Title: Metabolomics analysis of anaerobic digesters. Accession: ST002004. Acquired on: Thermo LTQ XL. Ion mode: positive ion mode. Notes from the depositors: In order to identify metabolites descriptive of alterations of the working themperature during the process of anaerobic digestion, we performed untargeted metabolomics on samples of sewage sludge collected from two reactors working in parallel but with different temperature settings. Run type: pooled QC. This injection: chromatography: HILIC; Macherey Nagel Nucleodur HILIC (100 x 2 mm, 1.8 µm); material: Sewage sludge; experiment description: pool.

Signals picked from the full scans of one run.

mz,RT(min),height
60.044,0.05,3.3e5
60.044,0.09,2.8e5
286.107,0.11,1.2e4
112.895,0.16,8.6e3
64.015,0.17,2.8e5
326.068,0.17,1.0e4
74.096,0.21,7.1e4
171.149,0.22,9.6e4
118.086,0.24,1.0e4
60.044,0.25,3.2e5
111.066,0.25,9.9e3
198.185,0.29,4.7e4
153.956,0.29,8.3e3
64.015,0.30,3.0e5
133.027,0.30,1.0e4
268.098,0.33,8.5e3
277.960,0.35,7.3e4
440.903,0.35,1.4e4
281.863,0.35,9.3e3
59.060,0.37,1.5e5
60.044,0.38,3.3e5
89.079,0.38,8.0e3
344.225,0.40,8.7e4
268.103,0.40,8.3e4
358.240,0.40,2.7e4
330.209,0.41,1.5e5
316.194,0.41,2.8e4
164.110,0.44,1.6e5
262.929,0.44,2.1e4
180.976,0.44,2.0e4
351.139,0.44,8.1e3
260.933,0.46,1.6e5
149.022,0.46,2.0e4
286.107,0.46,8.6e3
468.388,0.49,1.3e4
279.956,0.49,9.5e3
64.015,0.51,2.0e5
59.060,0.52,1.8e5
292.905,0.52,1.3e4
64.015,0.54,2.0e5
427.378,0.54,4.4e4
536.436,0.54,4.4e4
270.279,0.57,1.4e4
360.982,0.57,9.9e3
60.044,0.59,3.3e5
228.961,0.59,3.3e4
372.274,0.59,2.3e4
133.027,0.59,2.3e4
245.988,0.59,1.9e4
408.931,0.59,1.5e4
264.159,0.59,1.4e4
277.128,0.59,1.2e4
164.999,0.59,9.9e3
88.075,0.60,3.6e5
333.299,0.60,2.7e4
391.342,0.60,9.0e3
308.170,0.62,3.6e4
291.143,0.62,2.7e4
227.127,0.62,1.1e4
350.326,0.63,2.4e4
568.565,0.63,1.5e4
319.284,0.63,1.4e4
526.518,0.63,1.3e4
364.342,0.63,1.1e4
286.143,0.63,9.6e3
249.205,0.65,1.8e4
540.534,0.65,1.7e4
336.310,0.65,1.6e4
554.549,0.65,1.4e4
377.326,0.65,1.0e4
60.044,0.67,2.4e5
432.237,0.67,5.6e4
415.211,0.67,4.2e4
235.154,0.67,1.7e4
209.153,0.67,1.3e4
276.180,0.67,9.6e3
404.206,0.68,3.0e5
387.180,0.68,2.4e5
216.159,0.68,2.4e4
357.311,0.68,2.3e4
474.247,0.68,1.9e4
445.232,0.68,1.8e4
408.368,0.68,1.2e4
366.285,0.68,1.2e4
293.195,0.68,1.2e4
425.135,0.68,1.2e4
351.248,0.68,1.0e4
368.264,0.68,9.5e3
59.060,0.70,1.6e5
380.337,0.70,2.0e4
394.352,0.70,1.5e4
363.310,0.70,1.0e4
258.242,0.71,1.2e5
144.982,0.71,9.4e4
570.544,0.71,4.5e4
584.560,0.71,4.2e4
424.326,0.71,1.7e4
556.528,0.71,1.6e4
397.294,0.71,9.5e3
298.274,0.71,8.9e3
264.180,0.71,8.3e3
228.195,0.73,6.5e4
221.174,0.73,2.5e4
214.180,0.73,1.8e4
333.206,0.73,1.2e4
459.349,0.73,1.1e4
245.115,0.73,8.5e3
88.075,0.74,3.7e5
207.159,0.74,2.7e5
231.159,0.74,7.6e4
224.185,0.74,5.6e4
243.170,0.74,4.9e4
438.378,0.74,3.3e4
208.154,0.74,2.9e4
115.075,0.74,2.3e4
279.216,0.74,1.5e4
173.117,0.74,1.1e4
287.125,0.74,9.8e3
482.368,0.74,9.7e3
144.982,0.76,2.0e5
159.043,0.76,8.2e4
171.149,0.76,7.4e4
324.238,0.76,7.1e4
146.980,0.76,5.7e4
440.321,0.76,5.6e4
191.127,0.76,4.2e4
249.169,0.76,4.1e4
142.016,0.76,2.5e4
266.196,0.76,2.2e4
244.227,0.76,2.1e4
289.200,0.76,1.7e4
227.164,0.76,1.7e4
382.279,0.77,7.3e4
502.373,0.77,4.1e4
498.362,0.77,3.7e4
172.132,0.77,3.3e4
540.409,0.77,1.2e4
184.133,0.77,9.1e3
193.143,0.79,3.5e5
442.337,0.79,1.9e5
500.378,0.79,1.8e5
367.269,0.79,1.3e5
558.420,0.79,8.6e4
616.463,0.79,8.4e4
526.430,0.79,4.8e4
326.254,0.79,4.8e4
482.405,0.79,4.4e4
468.388,0.79,2.2e4
496.419,0.79,2.0e4
672.489,0.79,1.8e4
117.091,0.79,1.5e4
295.190,0.79,1.4e4
540.446,0.79,1.3e4
198.148,0.79,1.0e4
272.258,0.80,2.1e5
244.190,0.80,8.7e4
284.221,0.80,5.3e4
400.290,0.80,5.3e4
556.404,0.80,5.2e4
114.091,0.80,4.6e4
570.455,0.80,3.9e4
342.248,0.80,2.2e4
502.356,0.80,1.3e4
66.149,0.80,1.3e4
165.111,0.80,1.3e4
194.608,0.80,1.2e4
258.242,0.82,1.3e5
288.253,0.82,6.6e4
614.446,0.82,4.4e4
324.069,0.82,3.8e4
527.885,0.82,2.6e4
118.086,0.82,2.1e4
140.001,0.82,1.3e4
551.395,0.82,1.0e4
311.206,0.82,9.6e3
398.274,0.82,8.5e3
242.175,0.82,8.2e3
406.202,0.83,2.9e5
114.091,0.83,2.2e4
268.097,0.83,1.9e4
304.299,0.83,1.8e4
630.441,0.83,1.4e4
209.138,0.83,1.3e4
123.091,0.85,9.3e4
287.116,0.85,5.1e4
101.070,0.85,3.2e4
399.357,0.85,1.4e4
199.180,0.85,1.2e4
192.141,0.85,1.1e4
572.399,0.85,8.1e3
124.086,0.86,3.5e4
356.352,0.86,2.0e4
316.211,0.86,1.7e4
246.206,0.86,1.3e4
330.336,0.88,3.8e4
358.367,0.88,3.0e4
165.109,0.88,2.6e4
334.295,0.89,1.6e4
101.071,0.91,2.4e4
227.175,0.92,5.2e4
